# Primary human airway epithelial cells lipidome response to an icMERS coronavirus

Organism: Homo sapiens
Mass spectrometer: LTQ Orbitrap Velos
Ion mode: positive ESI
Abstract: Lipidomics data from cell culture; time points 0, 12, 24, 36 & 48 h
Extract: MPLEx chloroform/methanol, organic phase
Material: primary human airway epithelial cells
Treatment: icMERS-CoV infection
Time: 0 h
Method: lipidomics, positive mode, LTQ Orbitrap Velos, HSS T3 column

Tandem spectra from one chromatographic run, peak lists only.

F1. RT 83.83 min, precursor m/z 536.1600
{"Mz": [149.045, 167.055, 221.084, 223.063, 239.095, 281.051, 299.061, 302.908, 320.919, 322.914, 341.017, 344.976, 358.843, 359.028, 415.036, 417.856, 433.851, 434.859, 451.862, 476.758, 476.869, 503.107], "ab": [28, 10, 7, 7, 4, 42, 75, 6, 14, 8, 5, 8, 7, 11, 43, 40, 6, 8, 12, 20, 100, 9]}

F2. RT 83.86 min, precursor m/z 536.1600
{"Mz": [280.994, 417.888, 475.822, 476.904, 503.105, 519.098], "ab": [21, 3, 4, 7, 34, 100]}

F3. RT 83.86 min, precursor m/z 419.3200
{"Mz": [149.023, 359.829, 360.838, 378.848], "ab": [25, 4, 100, 4]}

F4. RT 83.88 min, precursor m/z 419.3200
{"Mz": [85.065, 127.079, 148.965, 275.056, 293.164, 359.061, 361.067, 362.192, 375.301, 383.264, 401.322, 402.212], "ab": [11, 50, 13, 100, 22, 7, 8, 3, 4, 4, 13, 8]}

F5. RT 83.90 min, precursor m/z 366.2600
{"Mz": [154.106, 170.139, 238.134, 239.227, 240.266, 281.982, 292.354, 299.185, 303.835, 305.109, 306.051, 307.029, 308.114, 309.109, 313.280, 318.012, 320.111, 321.230, 324.190, 331.193, 348.315, 349.290], "ab": [31, 8, 7, 7, 11, 13, 9, 8, 16, 9, 41, 24, 15, 78, 10, 9, 9, 9, 31, 9, 100, 71]}

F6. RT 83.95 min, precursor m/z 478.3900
{"Mz": [263.901, 304.904, 322.914, 360.838, 418.855, 419.852], "ab": [4, 14, 29, 29, 8, 100]}

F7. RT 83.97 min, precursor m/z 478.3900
{"Mz": [335.107, 337.155, 347.210, 350.225, 353.264, 360.990, 391.205, 393.127, 394.092, 406.295, 415.199, 418.180, 418.923, 420.097, 421.108, 422.416, 435.254, 436.409, 437.093, 442.259, 460.369, 461.342], "ab": [11, 13, 14, 15, 13, 11, 15, 45, 22, 18, 14, 41, 66, 74, 20, 15, 21, 12, 17, 14, 71, 100]}

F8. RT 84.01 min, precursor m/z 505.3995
{"Mz": [281.161, 283.125, 343.137, 378.462, 387.337, 388.194, 393.432, 403.490, 417.050, 420.271, 421.018, 429.404, 445.274, 446.230, 447.136, 448.080, 459.405, 471.404, 484.115, 487.443, 488.507, 497.005], "ab": [7, 7, 7, 6, 6, 9, 6, 7, 8, 18, 12, 7, 33, 12, 24, 11, 11, 7, 5, 100, 16, 15]}

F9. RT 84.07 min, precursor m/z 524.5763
{"Mz": [268.276, 272.267, 296.349, 297.312, 406.975, 442.417, 463.693, 465.549, 466.348, 467.248, 479.967, 489.877, 506.545, 507.519, 515.993], "ab": [27, 6, 27, 6, 5, 6, 8, 6, 12, 16, 8, 6, 100, 75, 9]}

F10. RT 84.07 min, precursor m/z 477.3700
{"Mz": [102.128, 109.101, 261.905, 263.901, 279.919, 302.906, 304.902, 320.918, 322.914, 358.842, 359.842, 360.838, 410.747, 411.755, 417.856, 418.855, 419.852, 420.766, 428.750, 452.759, 453.767, 470.077], "ab": [11, 5, 11, 8, 8, 9, 12, 25, 15, 53, 28, 20, 11, 6, 100, 58, 22, 11, 5, 9, 7, 4]}

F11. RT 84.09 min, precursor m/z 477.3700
{"Mz": [255.075, 309.311, 353.374, 359.890, 370.732, 391.168, 392.181, 393.099, 403.229, 415.483, 417.095, 418.166, 419.313, 420.103, 421.423, 433.476, 436.053, 442.410, 459.337, 460.303, 461.299, 469.065], "ab": [11, 7, 6, 7, 7, 6, 20, 18, 22, 8, 23, 24, 30, 14, 6, 6, 10, 11, 100, 89, 10, 10]}

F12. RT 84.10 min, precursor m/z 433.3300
{"Mz": [98.984, 144.914, 144.922, 149.023, 154.120, 189.994, 208.952, 210.950, 264.131, 270.991, 276.233, 320.920, 372.847, 392.848], "ab": [100, 3, 3, 10, 8, 4, 25, 29, 4, 4, 4, 6, 5, 7]}
